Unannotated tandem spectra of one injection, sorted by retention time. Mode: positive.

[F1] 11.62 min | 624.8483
>70%: 622.0301
10-30%: 623.0343
<10%: 540.0078	558.0196	477.9921	226.9518	331.9531	216.9228	475.9962	158.9636	393.9749

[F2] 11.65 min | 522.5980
>70%: 522.5995
<10%: 90.9781	216.9220	158.9613

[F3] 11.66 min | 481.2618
>70%: 481.2636
10-30%: 479.2499
<10%: 478.7419	90.9773	461.4293	80.9498	218.9186	478.2310	479.2039

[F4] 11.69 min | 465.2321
>70%: 465.2324
10-30%: 463.2233
<10%: 90.9776	462.2262	158.9675	463.2970	463.1844

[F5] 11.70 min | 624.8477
>70%: 622.0298
10-30%: 623.0316	540.0079
<10%: 477.9916	216.9234	475.9957	558.0182	226.9543	158.9642	393.9711

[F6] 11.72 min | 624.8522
>70%: 622.0295
10-30%: 623.0332	540.0060
<10%: 477.9899	558.0165	393.9705	226.9511	158.9640	216.9234	476.0000

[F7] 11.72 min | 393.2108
>70%: 393.2108
10-30%: 391.2077
<10%: 158.9662

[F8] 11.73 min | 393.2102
>70%: 393.2099
30-70%: 391.2075
<10%: 90.9752

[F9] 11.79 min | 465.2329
>70%: 465.2318
<10%: 463.2145	462.2321	90.9754	158.9653	463.2931

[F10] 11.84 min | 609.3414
>70%: 609.3413
<10%: 607.3246

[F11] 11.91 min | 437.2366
>70%: 437.2374
10-30%: 435.2211
<10%: 435.1843

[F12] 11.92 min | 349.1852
>70%: 349.1841
10-30%: 347.1714
<10%: 268.0577	80.9491

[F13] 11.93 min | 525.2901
>70%: 525.2908	522.5992
30-70%: 523.6009
10-30%: 523.2731
<10%: 522.7635	270.3170

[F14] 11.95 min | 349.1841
>70%: 349.1844
10-30%: 347.1732
<10%: 80.9481	268.0612

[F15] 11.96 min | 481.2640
>70%: 481.2626
10-30%: 479.2454
<10%: 461.4261	158.9642	80.9487	450.2440	462.4339	479.2109	478.2432

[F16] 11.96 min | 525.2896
>70%: 525.2880	522.5999
30-70%: 523.6028
10-30%: 523.2769
<10%: 494.2733	522.7628

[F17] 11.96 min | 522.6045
>70%: 522.5993
<10%: 494.2749	216.9225	158.9619	486.2481

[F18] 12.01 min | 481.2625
>70%: 481.2631
10-30%: 479.2454
<10%: 461.4345	450.2447	158.9670	421.2100	80.9479	462.4216	479.4443	216.9260	90.9764

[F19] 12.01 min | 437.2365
>70%: 437.2380
10-30%: 435.2217
<10%: 184.8945	80.9504

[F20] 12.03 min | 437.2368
>70%: 437.2369
10-30%: 435.2221
<10%: 80.9489	107.9686

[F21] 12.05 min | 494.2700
>70%: 494.2717
<10%: 184.8935	158.9658

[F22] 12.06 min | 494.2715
>70%: 494.2696
<10%: 177.1133

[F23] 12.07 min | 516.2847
>70%: 516.2844
<10%: 133.0862	450.2434	450.7413

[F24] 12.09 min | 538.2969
>70%: 538.2969
<10%: 536.6185	472.2505	282.2784	133.0835	166.0880	177.1117	471.7527	80.9509	82.9457	206.8963	536.3065	218.9198

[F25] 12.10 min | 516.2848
>70%: 516.2845
<10%: 158.9619	166.0899	450.2466	513.2847

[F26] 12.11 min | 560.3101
>70%: 560.3097
<10%: 537.2884	494.2726	537.6237	133.0856	144.0784	158.9664	494.7635	89.0618	530.2750	557.3007	556.9560	242.8452	90.9784	557.6349	558.3016	166.0916

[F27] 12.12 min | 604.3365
>70%: 604.3373
<10%: 581.6514	581.3153	538.2993	133.0863	600.9913	601.3238	581.9803	601.6707	144.0755	538.7941	600.6525	216.9196	177.1103	585.9755	551.9708	601.9984	582.6603	582.3170	107.9685	89.0614	166.0923	206.8901	556.9673	465.2372

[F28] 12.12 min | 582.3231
>70%: 582.3240
<10%: 580.6458	580.3171	537.6222	516.2894	144.0763	133.0873	177.1158	537.2952	89.0609	80.9486	166.0888	205.1085	158.0760	566.6356	557.3021	566.9749	551.9713	561.9682	537.9672

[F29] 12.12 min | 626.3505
>70%: 626.3499
10-30%: 623.0316
<10%: 581.3179	581.6500	624.0372	581.9861	560.3103	624.3456	624.6776	624.8409	541.0099	133.0862	560.8143	144.0770	158.9651	582.3213	596.3204	188.1030	166.0908	221.1402	177.1119	216.9203	610.6686	89.0603	601.3408	605.9985	559.0236	605.3398

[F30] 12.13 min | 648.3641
>70%: 648.3632
10-30%: 645.3581	625.3414	645.6967
<10%: 625.6757	646.8547	646.0309	601.6687	601.3373	626.0096	582.3260	646.3607	581.3209	144.0773	581.6534	626.3459	602.0044	595.9888	645.0148	644.6832	636.0940	630.6694	557.6406	557.3086	133.0866	177.1108	581.9849	613.8310	166.0922	202.1010	614.0703	626.6770	614.3512

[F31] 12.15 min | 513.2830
>70%: 513.2828
10-30%: 511.7826	133.0864	144.0771
<10%: 177.1122	511.2744	89.0613	107.9682	158.9638	501.0287	166.0913	249.9189	511.4853

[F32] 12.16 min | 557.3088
>70%: 555.8087	557.3090
30-70%: 226.9523	158.9641	216.9240	268.0644
10-30%: 177.1146	188.1042	144.0763	544.8012	133.0868	554.9072	555.3068	555.1097	166.0914	523.0385	545.0540	309.0898	90.9767	89.0595

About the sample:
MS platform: impact
Run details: run type: blank
